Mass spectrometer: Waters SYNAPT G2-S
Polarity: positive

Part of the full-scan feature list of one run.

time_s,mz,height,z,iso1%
585,340.779,2.3e2,-,-
585,310.834,1.5e2,-,-
590,717.551,8.5e2,-,-
590,301.160,3.9e2,-,-
590,540.796,2.6e2,-,-
590,618.418,2.3e2,-,-
590,122.071,2.2e2,-,-
590,123.056,2.1e2,-,-
593,413.322,8.7e2,-,-
593,457.348,7.2e2,-,-
593,162.907,3.8e2,-,-
593,362.762,3.8e2,-,-
593,593.448,3.0e2,-,-
593,421.148,2.5e2,-,-
593,134.060,2.1e2,-,-
593,286.309,1.8e2,-,-
598,284.813,8.6e2,-,-
598,352.801,8.3e2,-,-
598,320.860,5.8e2,-,-
598,258.278,4.7e2,-,-
598,140.068,3.2e2,-,-
601,257.135,8.9e2,-,-
601,179.063,8.7e2,-,-
601,187.126,8.0e2,-,-
601,213.110,7.4e2,-,-
601,261.109,7.4e2,-,-
601,166.084,6.9e2,-,-
601,300.786,5.4e2,-,-
601,771.605,5.2e2,-,-
601,761.585,4.8e2,-,-
601,193.130,3.9e2,-,-
601,190.901,3.7e2,-,-
601,333.333,3.5e2,-,-
601,279.092,3.5e2,-,-
601,227.126,3.1e2,-,-
601,366.137,2.2e2,-,-
601,139.123,1.9e2,-,-
605,243.119,6.2e2,-,-
605,563.500,4.3e2,-,-
605,294.939,4.0e2,-,-
